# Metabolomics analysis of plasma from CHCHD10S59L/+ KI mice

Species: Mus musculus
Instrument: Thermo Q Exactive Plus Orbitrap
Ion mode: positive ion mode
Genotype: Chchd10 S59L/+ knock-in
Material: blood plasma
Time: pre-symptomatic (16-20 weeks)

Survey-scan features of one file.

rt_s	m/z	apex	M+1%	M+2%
80	389.172	6.0e5	-	-
80	295.203	5.9e5	-	-
80	71.086	5.8e5	-	-
80	451.391	5.4e5	-	-
80	407.338	1.8e6	-	-
80	516.391	1.2e6	30	-
80	74.097	1.1e6	-	-
80	268.074	9.6e5	-	-
80	343.166	8.4e5	-	-
80	266.175	7.4e5	-	-
80	201.149	7.0e5	-	-
80	183.102	6.1e5	-	-
80	192.066	5.7e5	-	-
80	157.142	5.5e5	-	-
80	120.081	5.0e5	-	-
81	324.218	2.7e6	18	-
81	138.128	2.2e6	-	-
81	256.191	2.1e6	-	-
81	230.176	1.8e6	-	-
81	312.218	1.8e6	-	-
81	540.235	1.5e6	39	-
81	499.376	1.4e6	-	-
81	185.118	1.1e6	-	-
81	305.187	1.1e6	-	-
81	188.071	8.3e5	-	-
81	453.407	6.7e5	-	-
81	164.020	6.5e5	-	-
81	340.213	6.0e5	-	-
81	222.149	5.6e5	-	-
81	221.118	5.4e5	-	-
81	160.076	4.9e5	-	-
81	183.150	2.0e6	-	-
81	209.118	1.8e6	-	-
81	85.066	1.5e6	-	-
81	288.254	1.4e6	-	-
81	524.453	1.2e6	-	-
81	394.318	9.8e5	-	-
81	562.327	7.2e5	-	-
81	166.159	7.1e5	-	-
81	173.096	5.8e5	-	-
81	208.061	5.8e5	-	-
81	111.045	5.5e5	-	-
81	166.123	5.2e5	-	-
81	136.076	5.1e5	-	-
81	268.228	3.3e6	18	-
81	169.123	2.6e6	-	-
81	250.142	2.1e6	-	-
81	164.144	1.3e6	-	-
81	203.128	1.2e6	-	-
81	229.144	1.2e6	-	-
81	187.133	1.1e6	-	-
81	179.107	8.8e5	-	-
81	162.055	7.3e5	-	-
81	192.139	7.0e5	-	-
81	176.107	7.0e5	-	-
81	182.986	6.2e5	-	-
81	197.118	5.4e5	-	-
81	163.112	3.5e6	-	-
81	195.138	2.7e6	-	-
81	151.112	2.2e6	-	-
81	301.119	1.9e6	25	-
81	437.375	1.8e6	-	-
81	145.101	1.8e6	-	-
81	211.133	1.3e6	-	-
81	258.171	1.2e6	-	-
81	467.386	1.1e6	-	-
81	199.133	8.8e5	-	-
81	379.179	8.7e5	-	-
81	483.381	8.0e5	-	-
81	510.438	7.2e5	-	-
81	271.202	6.7e5	-	-
81	140.107	5.4e5	-	-
82	168.139	3.5e6	-	-
82	196.133	3.5e6	-	-
82	496.422	3.0e6	30	-
82	214.144	1.9e6	-	-
82	180.139	1.5e6	-	-
82	465.369	1.4e6	-	-
82	240.160	6.5e5	-	-
82	207.160	3.2e6	-	-
82	425.375	1.3e6	-	-
82	768.561	1.7e6	-	-
82	289.065	1.1e6	-	-
82	782.576	1.1e6	-	-
82	409.344	6.7e5	-	-
82	562.085	6.7e5	-	-
82	72.045	6.6e5	-	-
82	212.092	3.3e6	-	-
82	688.504	1.6e6	85	-
82	584.475	1.6e6	-	-
82	637.470	1.5e6	83	-
82	71.050	1.5e6	-	-
82	132.081	1.5e6	-	-
82	797.581	1.3e6	46	-
82	80.050	1.1e6	-	-
82	672.527	1.0e6	-	-
82	640.537	9.6e5	-	-
82	596.511	9.0e5	-	-
82	227.148	7.6e5	-	-
82	820.096	5.9e5	-	-
82	270.171	5.2e5	-	-
83	361.140	3.4e6	-	-
83	100.113	3.1e6	-	-
83	330.264	2.2e6	-	-
83	746.547	2.1e6	88	-
83	739.539	1.8e6	-	-
83	717.527	1.8e6	49	-
83	805.092	1.7e6	-	-
83	453.370	1.7e6	39	-
83	216.196	1.5e6	-	-
83	159.102	1.5e6	-	-
83	696.014	1.4e6	-	-
83	710.517	1.4e6	-	-
83	775.567	1.3e6	133	-
83	702.517	1.2e6	-	-
83	373.275	1.1e6	-	-
83	212.129	1.1e6	-	-
83	330.247	1.0e6	-	-
83	623.454	9.3e5	-	-
83	82.066	9.3e5	-	-
83	629.796	8.2e5	103	-
83	576.426	7.9e5	-	-
83	256.155	7.1e5	-	-
83	515.316	7.0e5	-	-
83	681.998	6.8e5	-	-
83	455.385	5.8e5	-	-
83	620.127	5.6e5	-	-
83	343.224	5.2e5	-	-
83	537.731	4.8e5	-	-
83	154.123	3.5e6	-	-
83	327.265	3.2e6	-	-
83	464.284	3.1e6	-	-
83	556.443	3.1e6	46	-
83	570.459	3.0e6	41	-
83	171.115	2.8e6	-	-
83	115.055	2.7e6	-	-
83	313.249	2.6e6	-	-
83	244.155	2.6e6	-	-
83	123.081	2.5e6	-	-
83	367.296	2.4e6	-	-
83	262.217	2.4e6	-	-
83	355.260	2.3e6	27	-
83	600.469	2.3e6	46	-
83	191.107	2.3e6	-	-
83	369.276	2.3e6	-	-
83	500.305	2.2e6	-	-
83	397.307	2.0e6	-	-
83	678.480	2.0e6	57	-
83	307.239	1.9e6	-	-
83	614.486	1.9e6	46	-
83	540.448	1.8e6	55	-
83	659.483	1.7e6	62	-
83	280.228	1.6e6	-	-
83	263.201	1.5e6	-	-
83	666.492	1.5e6	97	-
83	255.175	1.5e6	-	-
83	496.273	1.5e6	-	-
83	753.557	1.5e6	70	-
83	628.501	1.5e6	-	-
83	761.551	1.3e6	81	-
83	251.186	1.3e6	-	-
83	481.365	1.3e6	49	-
83	722.507	1.2e6	-	-
83	673.500	1.2e6	-	-
83	783.078	1.2e6	-	-
83	591.101	1.2e6	-	-
83	434.268	1.1e6	-	-
83	395.292	1.1e6	-	-
83	383.291	1.1e6	41	-
83	600.779	1.1e6	-	-
83	73.066	1.1e6	-	-
83	684.564	1.0e6	-	-
83	608.950	1.0e6	-	-
83	322.249	1.0e6	-	-
83	337.249	1.0e6	-	-
83	546.310	1.0e6	-	-
83	731.538	9.6e5	-	-
83	732.531	9.6e5	68	-
83	283.239	9.6e5	-	-
83	572.088	9.5e5	59	-
83	182.118	9.1e5	-	-
83	605.777	9.0e5	-	-
83	467.349	8.7e5	-	-
83	826.600	8.7e5	92	-
83	586.432	8.7e5	85	-
83	610.783	8.5e5	-	-
83	65.039	8.4e5	-	-
83	113.097	8.3e5	-	-
83	438.299	8.2e5	-	-
83	615.121	8.1e5	173	-
83	106.066	7.3e5	-	-
83	568.479	6.9e5	-	-
83	96.081	6.5e5	-	-
83	59.037	6.5e5	-	-
83	772.617	5.9e5	-	-
83	177.091	5.8e5	-	-
83	356.255	5.6e5	-	-
83	760.544	5.4e5	-	-
83	272.201	3.0e6	-	-
83	634.453	3.0e6	65	-
